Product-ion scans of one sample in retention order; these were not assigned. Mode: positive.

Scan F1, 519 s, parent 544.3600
mass;I(rel) [%]
95.0861;2
127.0779;2
186.1327;3
199.1668;5
211.2144;2
227.2011;19
244.1596;2
255.2287;3
312.2937;4
367.2469;2
498.7857;2
541.4046;3
542.3672;3
544.3609;100

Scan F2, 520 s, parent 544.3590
mass;I(rel) [%]
87.0433;4
153.0843;5
171.1354;8
227.1765;5
227.2003;10
228.2093;9
229.2034;4
235.1335;4
283.2593;4
337.6902;4
339.3284;5
525.5004;3
542.5056;4
544.3596;100

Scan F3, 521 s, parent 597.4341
mass;I(rel) [%]
597.4338;100

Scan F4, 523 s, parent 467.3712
mass;I(rel) [%]
124.0832;11
126.0224;11
133.0844;6
159.0894;5
168.1325;6
177.1106;5
213.1720;6
227.2007;5
239.1472;6
266.2567;5
270.2869;12
307.2615;7
465.2238;14
467.3748;100

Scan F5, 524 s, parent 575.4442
mass;I(rel) [%]
117.0890;3
134.9230;3
171.1379;98
172.1409;8
199.1672;18
217.1415;3
227.1993;18
228.2046;9
255.2320;100
256.2032;3
256.2353;11
369.3609;3
557.4482;3
572.4303;6

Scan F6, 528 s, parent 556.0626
mass;I(rel) [%]
85.0612;3
99.0820;3
108.0875;5
117.0906;8
124.0864;6
140.9588;3
175.1302;13
186.1232;9
190.9038;3
233.1771;7
273.7040;4
331.7262;3
553.4058;100
554.4124;50

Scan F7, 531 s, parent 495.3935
mass;I(rel) [%]
85.1020;9
98.9844;100
116.9932;12
123.1178;6
227.1967;6
239.1803;7
267.1773;13
268.1791;9
345.6695;7
382.3445;8
435.3509;9
456.3421;6
457.3401;17
464.1552;6

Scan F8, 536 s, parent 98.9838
mass;I(rel) [%]
80.9726;4
98.9844;100

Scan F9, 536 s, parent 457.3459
mass;I(rel) [%]
120.9620;7
163.1536;5
193.0832;7
229.1021;6
229.1283;6
261.1291;8
275.1160;8
344.7775;5
436.4325;12
441.2779;4
443.3524;6
454.3336;5
457.3432;100

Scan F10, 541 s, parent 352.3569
mass;I(rel) [%]
119.0877;6
159.1133;8
183.1245;11
226.1921;7
241.1616;6
350.3466;8
352.3582;100

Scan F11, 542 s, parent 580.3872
mass;I(rel) [%]
85.0965;6
98.9843;6
117.0871;11
143.0816;4
186.1337;5
227.2046;18
255.2318;11
282.2779;4
302.2027;7
324.2900;8
493.3032;5
548.5413;6
577.4752;5
580.3878;100

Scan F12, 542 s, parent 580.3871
mass;I(rel) [%]
81.0683;3
89.0594;3
98.9875;2
141.0780;2
227.1990;10
228.2065;4
255.2290;2
267.1793;3
291.2148;3
324.2904;2
549.4023;2
563.4946;3
578.4126;5
580.3887;100

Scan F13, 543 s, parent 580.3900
mass;I(rel) [%]
177.1128;3
213.1532;3
227.2012;17
255.2402;12
267.1752;5
282.2745;3
283.2733;3
308.2961;4
324.2914;4
341.3194;3
383.3618;3
577.8912;5
578.4077;7
580.3896;100

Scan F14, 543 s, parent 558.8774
mass;I(rel) [%]
87.0446;14
123.0873;10
124.0852;100
125.0683;14
125.0872;17
126.0561;11
143.1063;9
197.1515;9
227.1991;18
255.2295;20
323.3097;13
555.8933;10
556.3653;12
558.8776;41

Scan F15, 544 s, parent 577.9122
mass;I(rel) [%]
117.0921;44
159.1164;39
189.1713;48
227.1999;100
228.2100;38
233.1804;44
282.2789;56
283.2643;40
296.2553;44
324.3037;87
575.3170;44
575.3704;64
575.4194;96
576.3613;41

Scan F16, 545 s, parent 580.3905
mass;I(rel) [%]
98.9832;27
148.0490;11
235.1908;10
255.2300;16
269.2027;10
277.2091;12
282.2757;16
324.2909;12
341.3173;11
394.3697;13
432.2924;11
534.8455;11
559.4792;13
580.3865;100

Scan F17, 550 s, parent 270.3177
mass;I(rel) [%]
86.1045;13
97.9611;4
211.9680;6
226.0614;8
237.1182;7
237.1879;8
270.3150;100

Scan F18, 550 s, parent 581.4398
mass;I(rel) [%]
579.5621;1
581.4393;100

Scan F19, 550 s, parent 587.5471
mass;I(rel) [%]
81.0724;2
108.0852;5
117.0888;11
170.1059;3
227.2031;3
233.1709;6
349.2613;3
369.3089;3
558.0186;3
584.4563;22
585.3949;3
585.4625;10
586.0416;4
587.5516;100

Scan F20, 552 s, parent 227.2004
mass;I(rel) [%]
85.0987;7
90.9809;17
91.0561;14
128.1448;7
144.0428;7
161.0993;7
180.0720;9
185.2143;7
227.1980;100

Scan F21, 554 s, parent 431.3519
mass;I(rel) [%]
98.9835;86
109.0990;5
116.9932;9
137.0591;8
165.0538;8
165.0911;43
167.0697;31
189.0896;5
189.1269;6
205.1227;7
207.1008;7
221.1146;10
429.3718;38
431.3545;100

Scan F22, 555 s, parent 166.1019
mass;I(rel) [%]
83.0565;3
84.0444;7
107.0205;3
123.0938;3
124.0869;100
124.1113;4
125.0727;10
126.0721;2
148.0838;8
149.0786;4
149.1104;3

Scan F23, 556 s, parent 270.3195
mass;I(rel) [%]
83.0855;6
85.1013;7
113.1250;6
136.0752;7
143.0796;7
148.0894;9
156.0131;5
162.1091;7
213.1295;6
230.1459;6
241.0491;6
268.2637;6
270.3156;100

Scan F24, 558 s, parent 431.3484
mass;I(rel) [%]
83.0847;9
98.9835;100
163.1115;12
165.0564;16
165.0921;38
166.0953;8
167.0719;21
175.1115;7
177.0918;19
191.1053;7
205.1202;9
429.3371;8
429.3752;52
431.3490;78

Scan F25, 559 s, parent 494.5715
mass;I(rel) [%]
98.9835;49
236.2350;17
255.2514;12
264.2674;11
267.1723;18
268.2970;9
351.1362;9
393.2123;8
424.9199;8
435.3589;15
453.3433;13
454.3424;13
492.4762;20
494.5706;100

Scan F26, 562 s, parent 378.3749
mass;I(rel) [%]
135.1197;4
138.0943;5
199.1208;6
294.1366;5
331.0765;5
336.2225;6
363.2775;8
378.3742;100

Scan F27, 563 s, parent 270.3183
mass;I(rel) [%]
85.1018;4
113.1303;3
156.0097;6
198.2280;5
201.1057;6
244.1174;5
253.1698;4
270.3169;100

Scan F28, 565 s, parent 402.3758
mass;I(rel) [%]
86.0596;6
117.0689;4
121.1061;5
131.0884;6
292.2624;6
330.9279;4
338.3299;4
369.3489;14
370.3523;5
371.3473;5
400.3226;4
400.3623;6
402.3781;100

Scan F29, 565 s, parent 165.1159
mass;I(rel) [%]
83.0607;6
84.0466;8
124.0640;13
124.0869;100
125.0720;15
136.1012;5
147.0902;9

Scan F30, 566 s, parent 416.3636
mass;I(rel) [%]
120.0922;6
147.0799;6
150.0672;15
151.0763;73
164.0823;6
177.0897;20
191.1054;17
192.1089;14
207.1006;6
282.1440;5
317.2849;5
372.0051;6
414.1224;5
416.3655;100

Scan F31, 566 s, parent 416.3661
mass;I(rel) [%]
124.1268;6
135.0857;6
150.0667;19
151.0748;100
152.0783;7
173.1296;5
177.0904;4
178.0858;4
190.9022;4
191.1067;32
205.1240;8
291.3030;5
414.3134;7
416.3643;95

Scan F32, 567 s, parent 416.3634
mass;I(rel) [%]
113.1328;3
133.0678;6
150.0679;8
151.0752;100
152.0820;12
163.0797;4
165.0870;7
177.0877;7
191.1069;14
205.1218;4
209.1357;4
276.2055;4
414.3741;5
416.3651;74

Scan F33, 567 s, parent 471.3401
mass;I(rel) [%]
104.9913;17
137.1328;6
188.0733;7
208.1368;8
253.1030;6
265.1360;6
266.8076;6
349.1951;6
359.2923;10
468.2427;6
468.3598;9
468.5342;7
469.2107;6
471.3351;100

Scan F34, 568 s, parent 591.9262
mass;I(rel) [%]
85.0691;53
113.0936;48
177.1161;52
205.1186;44
283.2551;55
310.3122;91
311.3138;100
371.2554;53
435.7620;47
588.6247;55
588.8934;56
589.3532;52
590.3922;48
591.9316;100

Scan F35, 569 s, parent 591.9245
mass;I(rel) [%]
95.0782;37
255.2287;100
283.2637;65
310.3130;41
311.2990;63
323.7214;46
343.2782;39
503.2810;45
539.1406;35
588.5519;82
589.3638;87
589.3926;77
589.4565;75
591.9202;89

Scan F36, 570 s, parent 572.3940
mass;I(rel) [%]
89.0611;7
137.1042;8
149.1406;7
172.1168;8
199.1763;11
227.1996;10
281.2499;9
309.2880;9
533.4336;8
569.3951;8
569.4802;8
570.4228;9
570.4731;12
572.3928;100

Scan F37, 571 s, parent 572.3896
mass;I(rel) [%]
87.0245;5
99.0678;7
121.1015;6
124.0884;7
140.0971;6
175.1355;5
274.8463;6
402.3592;7
501.1318;6
553.4290;6
569.3027;9
569.4591;7
570.4841;5
572.3925;100

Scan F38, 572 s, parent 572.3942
mass;I(rel) [%]
87.9778;6
127.0528;6
175.1544;7
227.1734;6
240.0898;7
284.2615;9
511.5008;7
550.6033;8
553.5275;6
569.3879;9
570.3137;10
570.4393;9
570.5518;12
572.3973;100

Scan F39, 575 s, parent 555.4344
mass;I(rel) [%]
109.1024;10
123.1134;8
157.1207;8
237.0928;12
264.2786;17
280.2439;12
358.9934;9
371.2283;11
432.3658;8
524.9457;12
535.3356;13
553.3367;9
553.4528;10
555.4393;100

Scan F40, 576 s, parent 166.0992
mass;I(rel) [%]
82.0662;2
84.0453;3
95.0485;3
122.8843;3
124.0518;2
124.0869;86
125.0721;14
136.0969;3
149.0683;3
150.0636;3
164.0909;2
166.0976;100

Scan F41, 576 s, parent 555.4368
mass;I(rel) [%]
93.0680;5
124.0880;13
157.1261;6
267.2194;5
281.2549;5
312.2509;8
485.3548;9
496.2590;4
499.9991;5
538.4329;4
552.1860;5
553.3506;9
553.3979;4
555.4337;100

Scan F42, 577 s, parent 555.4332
mass;I(rel) [%]
87.0404;5
123.0911;4
124.0850;5
174.1398;4
227.2029;7
259.9756;4
315.3001;5
486.3685;4
487.3391;4
511.4038;5
537.4454;5
553.2759;5
553.3337;4
555.4365;100

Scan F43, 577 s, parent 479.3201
mass;I(rel) [%]
85.0968;4
91.0730;4
98.9832;27
124.9349;11
140.8984;4
199.1334;5
211.0840;4
267.1761;14
281.0979;5
311.1428;6
465.5652;6
474.0922;4
477.3978;4
479.3217;100

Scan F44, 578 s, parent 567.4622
mass;I(rel) [%]
281.2933;7
282.2788;22
299.3060;7
300.2900;5
310.3168;13
341.2815;6
352.8208;5
481.1532;5
534.5196;9
545.2274;5
564.3206;5
565.4348;6
565.5709;17
567.4586;100

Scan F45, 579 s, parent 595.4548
mass;I(rel) [%]
131.1037;5
166.0965;5
213.1261;5
217.1081;5
310.3086;5
385.2821;6
454.3656;5
527.4122;10
560.8824;5
571.3379;5
589.5178;5
592.9867;5
593.6011;9
595.4587;100

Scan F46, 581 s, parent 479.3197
mass;I(rel) [%]
84.0914;3
98.9826;18
124.9421;6
151.0751;3
227.2023;4
265.2565;6
267.1750;3
311.1336;7
317.2101;3
414.9892;3
417.4424;3
432.3669;3
476.4402;3
479.3264;100

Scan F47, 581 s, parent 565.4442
mass;I(rel) [%]
119.0836;6
282.2800;9
283.2684;10
309.2723;7
309.3210;8
310.3103;17
527.3976;8
551.5300;7
552.4462;6
562.3422;7
563.3111;11
563.3347;14
563.4243;7
565.4492;100

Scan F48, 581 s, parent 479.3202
mass;I(rel) [%]
98.9830;21
116.9886;3
122.1064;3
124.9342;5
131.0826;2
142.9492;3
189.0713;3
283.1763;4
311.1398;11
312.1334;4
313.1124;3
431.2022;3
476.4251;4
479.3228;100

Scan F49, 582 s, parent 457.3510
mass;I(rel) [%]
85.1003;7
139.1474;11
221.1021;8
251.1637;11
265.2209;7
287.1622;10
303.1711;10
353.2335;8
393.2101;7
411.2815;7
455.2859;7
455.3302;16
455.4322;9
457.3456;100

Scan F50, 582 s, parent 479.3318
mass;I(rel) [%]
93.0717;13
98.9844;100
116.9948;11
124.9362;31
226.9586;17
260.3260;19
267.1811;28
311.1378;39
320.2286;17
435.3633;23
455.9286;16
459.4639;12
460.7241;12
473.9881;12

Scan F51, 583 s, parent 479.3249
mass;I(rel) [%]
76.9944;4
98.9834;35
124.9371;3
163.0737;3
231.0926;6
237.1090;3
311.1320;3
313.2739;3
345.2831;3
435.3594;7
436.3790;3
437.1324;3
479.3233;100

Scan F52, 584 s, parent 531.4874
mass;I(rel) [%]
149.1303;6
198.9098;6
233.0242;5
233.0832;8
242.2447;6
243.2465;7
431.7219;6
450.9385;6
451.2596;5
475.1974;6
513.4886;6
529.3735;10
529.4874;5
531.4895;100

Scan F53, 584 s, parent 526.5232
mass;I(rel) [%]
159.0942;32
160.0725;28
256.2629;23
266.2879;30
284.2890;15
285.3004;14
346.2143;20
490.3517;13
508.5175;81
509.5044;14
523.4337;39
524.3824;15
524.4354;52
526.5203;100

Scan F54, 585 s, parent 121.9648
mass;I(rel) [%]
82.0671;49
104.0496;42
106.0496;43
121.9645;100

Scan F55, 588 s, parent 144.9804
mass;I(rel) [%]
85.0389;4
86.0479;5
104.0457;14
116.1447;6
121.9662;100
131.9631;43
144.9812;22

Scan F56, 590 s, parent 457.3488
mass;I(rel) [%]
101.0708;59
188.0464;49
195.0615;66
218.9196;51
286.9855;49
288.1713;41
299.0909;41
307.0815;46
307.1810;44
388.9334;39
392.3119;63
455.3315;100
455.3744;44

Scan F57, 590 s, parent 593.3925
mass;I(rel) [%]
81.0734;11
155.1059;9
175.1024;11
216.9247;9
238.9667;9
311.3129;11
333.1866;9
575.0484;12
589.8334;9
590.4005;23
591.3309;10
591.3779;20
591.4412;21
593.3942;100

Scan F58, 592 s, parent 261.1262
mass;I(rel) [%]
80.9471;46
90.9772;100
148.0234;50
247.1460;39

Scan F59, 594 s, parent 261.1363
mass;I(rel) [%]
90.9794;100
138.1039;48
139.0761;48
220.1614;37
244.1129;27

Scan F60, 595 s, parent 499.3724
mass;I(rel) [%]
90.9755;13
133.0225;12
246.0574;7
280.1192;8
335.0130;6
364.9874;5
453.8589;11
457.2904;15
458.3549;11
459.0128;6
476.3915;6
497.3481;9
497.5829;5
499.3694;100

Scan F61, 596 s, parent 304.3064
mass;I(rel) [%]
91.0525;21
104.0065;27
135.0946;45
147.0147;21
162.8851;29
169.0375;18
170.0324;22
190.0237;22
212.2384;100
213.1471;36
213.2379;19
238.1486;20
268.1961;18
302.1350;21

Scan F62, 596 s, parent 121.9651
mass;I(rel) [%]
95.0618;45
121.9639;100

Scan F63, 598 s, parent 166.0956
mass;I(rel) [%]
83.0546;4
84.0462;3
85.0366;3
123.0251;3
123.0788;3
124.0850;51
125.0277;4
125.0750;7
148.0893;2
149.1059;3
166.0982;100

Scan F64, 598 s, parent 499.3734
mass;I(rel) [%]
98.9834;8
104.9940;16
221.9904;8
274.9792;6
285.2129;8
320.1952;6
436.2414;6
457.3455;8
496.3975;6
496.8401;8
497.2383;6
497.2872;6
497.3499;12
499.3692;100

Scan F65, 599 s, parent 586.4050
mass;I(rel) [%]
90.9770;9
123.1146;13
199.1501;9
312.0437;11
370.8817;9
387.2873;9
488.2436;11
499.3593;9
566.3740;11
566.5461;9
576.9144;9
583.5547;9
584.3890;16
586.4099;100

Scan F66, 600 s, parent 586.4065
mass;I(rel) [%]
82.9442;7
87.9736;7
90.9774;5
97.0784;5
165.0491;6
194.1947;6
231.1004;6
303.2233;6
420.8672;6
543.3851;6
554.3553;6
583.8804;11
584.4805;13
586.4073;100

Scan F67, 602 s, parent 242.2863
mass;I(rel) [%]
157.0587;4
201.1359;2
240.2686;4
242.2832;100

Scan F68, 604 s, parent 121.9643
mass;I(rel) [%]
108.0657;28
121.9671;100

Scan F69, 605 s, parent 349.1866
mass;I(rel) [%]
147.0093;7
211.0374;4
228.2098;4
234.0304;5
304.7939;5
347.1783;21
347.2418;6
349.1832;100

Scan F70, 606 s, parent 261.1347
mass;I(rel) [%]
90.9419;5
90.9792;6
126.0235;9
175.1057;4
180.1175;7
192.0803;4
194.9877;4
219.1231;4
220.1301;6
259.1422;5
261.1319;100

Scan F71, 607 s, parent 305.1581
mass;I(rel) [%]
91.0514;13
142.1645;6
151.0105;4
168.0373;7
190.0219;10
212.2364;11
213.2299;5
243.1306;5
259.0133;4
278.1013;4
302.1148;3
303.1379;4
305.1577;100

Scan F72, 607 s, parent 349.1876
mass;I(rel) [%]
140.9009;7
162.9971;6
173.0971;7
231.1386;6
248.0831;6
259.1075;5
260.7117;5
279.0578;5
290.1625;7
301.0459;5
312.1361;6
347.1709;10
347.2019;7
349.1877;100

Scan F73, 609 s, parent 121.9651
mass;I(rel) [%]
80.0479;16
121.9655;100

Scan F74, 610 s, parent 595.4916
mass;I(rel) [%]
184.8937;11
226.9491;17
310.3067;10
322.9583;7
362.9066;8
372.9751;9
451.0941;7
538.2396;7
592.5551;17
593.3314;10
593.4001;9
593.4348;11
593.4758;14
595.4879;100

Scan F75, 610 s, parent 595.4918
mass;I(rel) [%]
135.0018;5
177.0954;5
188.0968;9
223.0411;6
255.1660;8
273.1503;8
311.2925;6
326.3006;5
326.9939;5
359.9693;6
549.6223;5
593.3282;6
593.4901;8
595.4901;100

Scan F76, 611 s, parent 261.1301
mass;I(rel) [%]
90.9771;4
92.9820;3
126.0269;4
202.0975;3
246.0526;5
259.1451;3
261.1316;100

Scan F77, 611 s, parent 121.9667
mass;I(rel) [%]
121.0766;12
121.9678;100
122.0791;14
122.0971;81

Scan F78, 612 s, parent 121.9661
mass;I(rel) [%]
80.9465;13
121.9650;100

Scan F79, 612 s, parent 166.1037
mass;I(rel) [%]
83.0622;4
84.0465;3
85.0514;3
120.0777;3
122.0813;3
122.1046;4
124.0864;100
125.0807;9
126.0721;4
137.0774;4
151.0084;3
151.0494;3

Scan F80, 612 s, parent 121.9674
mass;I(rel) [%]
121.9664;100
122.0707;4
122.0955;32

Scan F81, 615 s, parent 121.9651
mass;I(rel) [%]
95.0589;54
121.9643;100

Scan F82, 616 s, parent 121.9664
mass;I(rel) [%]
121.0519;8
121.0788;7
121.9661;100
122.0718;12
122.0998;10

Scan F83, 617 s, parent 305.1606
mass;I(rel) [%]
91.0526;18
105.0088;24
151.0121;43
152.0155;23
168.0388;19
170.0345;16
172.9926;15
190.0218;100
212.2367;46
213.2426;15
303.1406;13
303.3045;17

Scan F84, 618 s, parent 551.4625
mass;I(rel) [%]
83.0835;8
162.9068;6
193.1432;6
199.0986;8
248.8593;8
288.1848;9
357.2443;6
359.3789;9
380.9825;6
382.3656;7
480.3226;29
548.8077;9
549.4389;12
551.4626;100

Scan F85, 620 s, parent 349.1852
mass;I(rel) [%]
90.9759;6
183.1377;8
212.9915;5
213.1172;6
244.9875;5
254.0098;5
261.1246;8
324.2654;8
346.9919;4
347.1760;7
349.1831;100

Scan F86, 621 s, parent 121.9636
mass;I(rel) [%]
121.0589;10
121.9659;100
121.9854;19
122.0709;34
122.0965;52

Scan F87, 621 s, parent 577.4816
mass;I(rel) [%]
145.1045;11
170.1627;8
238.9293;8
351.1893;9
407.3177;8
437.2030;9
443.1477;8
539.4025;8
574.3918;10
574.4940;8
575.0926;9
575.3835;37
575.4470;10
577.4776;100

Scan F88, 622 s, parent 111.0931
mass;I(rel) [%]
94.0513;5
111.0908;100

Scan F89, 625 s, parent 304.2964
mass;I(rel) [%]
87.9753;24
91.0548;100
147.0138;45
168.0404;48
190.0187;95
191.0257;32
193.1203;29
212.2373;48
218.0995;25
220.1547;24
258.0095;25
287.0883;27
302.2684;21
302.3029;45

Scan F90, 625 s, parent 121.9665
mass;I(rel) [%]
82.0631;12
121.9654;100

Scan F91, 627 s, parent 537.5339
mass;I(rel) [%]
124.9366;9
223.1485;8
223.9559;8
253.2728;8
257.2675;20
281.2942;15
282.2196;15
282.2774;100
283.2836;35
298.9688;10
299.2981;20
421.8611;9
474.3159;10
479.3264;12

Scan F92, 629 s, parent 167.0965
mass;I(rel) [%]
121.0564;3
124.0874;100
125.0729;14
125.0921;3
126.1006;3
142.9695;4
149.1062;3
167.0966;12

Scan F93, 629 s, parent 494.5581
mass;I(rel) [%]
85.1016;47
240.1552;49
267.2202;49
267.9302;58
331.2159;79
358.9829;58
363.3008;72
374.0309;54
411.2943;74
415.2385;56
457.3469;63
492.0519;58
492.4527;51
492.5510;100

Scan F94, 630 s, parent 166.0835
mass;I(rel) [%]
80.9500;5
83.0601;9
84.0460;6
106.0687;6
107.8505;4
123.0812;3
123.1144;3
124.0867;100
125.0856;11
138.1352;5
148.0826;10
149.0704;4

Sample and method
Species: Homo sapiens
MS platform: maXis
Preparation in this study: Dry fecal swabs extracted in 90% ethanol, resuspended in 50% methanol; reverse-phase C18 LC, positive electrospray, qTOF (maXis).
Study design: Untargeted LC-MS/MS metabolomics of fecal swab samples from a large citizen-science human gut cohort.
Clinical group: healthy
Material: feces
Extract: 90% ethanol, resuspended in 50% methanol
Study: AmericanGut3K dataset
Tags: Fecal
MassIVE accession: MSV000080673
